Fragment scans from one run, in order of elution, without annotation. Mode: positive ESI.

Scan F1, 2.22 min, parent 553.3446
strong (>30%): 211.145 244.128
medium (5-30%): 169.138 183.150 201.120 212.103 213.080 227.102 245.129 327.169

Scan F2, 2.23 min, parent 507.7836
strong (>30%): 191.080 217.119 314.169 345.163 474.207
medium (5-30%): 213.124 266.126 346.149 363.175 446.212

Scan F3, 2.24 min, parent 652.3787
strong (>30%): 217.117 276.164 314.173 322.175 339.201
medium (5-30%): 208.113 209.096 296.164 321.182 634.355

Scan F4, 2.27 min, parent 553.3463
strong (>30%): 244.131
medium (5-30%): 147.077 183.150 211.144 227.103 245.133 310.212
weak (<5%): 197.129 292.204 343.199

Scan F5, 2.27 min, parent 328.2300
strong (>30%): 215.140 229.155
medium (5-30%): 70.068 86.095 116.072 169.134 183.149 213.120 216.145 277.172

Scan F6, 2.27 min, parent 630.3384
strong (>30%): 244.130
medium (5-30%): 147.076 240.135 245.132 309.193 369.190 387.216 391.197
weak (<5%): 227.100 484.249

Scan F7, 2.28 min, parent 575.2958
strong (>30%): 217.134 331.165 428.214
medium (5-30%): 226.119 227.106 229.159 245.134 304.213 429.217 447.250

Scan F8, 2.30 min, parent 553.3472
strong (>30%): 211.146 244.132
medium (5-30%): 147.078 183.150 227.104 245.131 310.215
weak (<5%): 169.133 197.128 212.147

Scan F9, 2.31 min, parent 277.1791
strong (>30%): 70.066 86.097 130.050 169.133 183.149 184.154 211.149 227.110 244.129
medium (5-30%): 84.047

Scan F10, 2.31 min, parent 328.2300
strong (>30%): 215.140
medium (5-30%): 70.066 144.044 169.132 174.123 186.162 190.030 216.148 229.154 230.183

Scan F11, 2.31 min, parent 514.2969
strong (>30%): 155.083 197.128 243.133 284.125 415.218
medium (5-30%): 256.130 302.139 383.185 416.221 514.292

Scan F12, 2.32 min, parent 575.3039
strong (>30%): 120.082 217.132 245.130 331.162 428.212
medium (5-30%): 70.066 201.135 226.124 251.158 429.216

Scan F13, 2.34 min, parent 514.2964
strong (>30%): 155.081 197.125 243.133 284.125 415.219
medium (5-30%): 132.099 169.133 171.149 256.126 318.160

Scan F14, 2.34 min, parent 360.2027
strong (>30%): 229.158
medium (5-30%): 61.013 70.067 104.051 120.084 181.099 183.143 217.135 218.142 230.160

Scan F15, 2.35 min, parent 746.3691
strong (>30%): 217.134 244.168 746.365
medium (5-30%): 147.115 226.153 245.164 259.077 475.197 682.359 683.369

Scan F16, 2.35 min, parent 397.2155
strong (>30%): 229.155
medium (5-30%): 70.068 110.075 143.121 183.075 183.149 208.110 217.127 266.123
weak (<5%): 328.132

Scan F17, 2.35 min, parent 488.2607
strong (>30%): 120.083 217.132 244.130 245.130 341.180
medium (5-30%): 70.068 98.061 147.080 229.157 233.133

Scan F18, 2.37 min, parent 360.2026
strong (>30%): 229.156
medium (5-30%): 70.066 104.054 153.097 181.096 201.106 230.156 263.138
weak (<5%): 183.145 217.133

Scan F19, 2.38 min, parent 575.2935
strong (>30%): 217.129 245.129 331.160 428.213
medium (5-30%): 120.083 198.128 216.100 226.123 314.140 429.220

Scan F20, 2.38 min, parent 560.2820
strong (>30%): 169.096 245.115
medium (5-30%): 70.068 120.081 141.104 246.120 392.180
weak (<5%): 217.131 316.164 360.193

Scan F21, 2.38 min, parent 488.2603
strong (>30%): 120.084 244.130 245.122 341.181
medium (5-30%): 70.068 147.076 217.134 227.106 233.132 246.129

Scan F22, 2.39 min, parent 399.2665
strong (>30%): 229.154
medium (5-30%): 70.073 130.065 164.071 183.146 195.076 198.145 206.091 230.155 356.149

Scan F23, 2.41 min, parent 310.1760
strong (>30%): 104.053 120.081 147.109 217.129 244.167
medium (5-30%): 84.080 129.105 140.010 148.118 226.161

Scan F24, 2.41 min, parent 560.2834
strong (>30%): 245.114
medium (5-30%): 120.079 141.103 169.096 217.135 246.116 298.150 316.165 392.178
weak (<5%): 247.111

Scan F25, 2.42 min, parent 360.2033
strong (>30%): 229.154
medium (5-30%): 70.067 104.055 181.096 183.151 230.157
weak (<5%): 212.094 216.072 217.132 231.154

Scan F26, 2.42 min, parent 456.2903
strong (>30%): 169.131 197.129 226.117 242.148 243.138 340.189 357.211
medium (5-30%): 198.123 245.123 260.161

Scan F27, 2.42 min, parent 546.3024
strong (>30%): 233.129 261.123
medium (5-30%): 136.072 234.134 262.129 268.165 279.134 314.173 341.142 376.186

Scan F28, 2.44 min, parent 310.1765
strong (>30%): 70.067 104.053 120.079 217.131 226.156 244.166
medium (5-30%): 130.086 147.111 227.119 300.172

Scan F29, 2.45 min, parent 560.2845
strong (>30%): 245.114
medium (5-30%): 141.106 169.095 217.134 246.119 316.159 392.183
weak (<5%): 247.112 298.154 360.196

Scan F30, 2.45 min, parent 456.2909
strong (>30%): 198.126 226.118 242.150 243.138 260.159 340.185 357.212
medium (5-30%): 70.065 101.073 263.133

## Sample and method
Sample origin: Pseudomonas aeruginosa
Mass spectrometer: microTOF LC
Sample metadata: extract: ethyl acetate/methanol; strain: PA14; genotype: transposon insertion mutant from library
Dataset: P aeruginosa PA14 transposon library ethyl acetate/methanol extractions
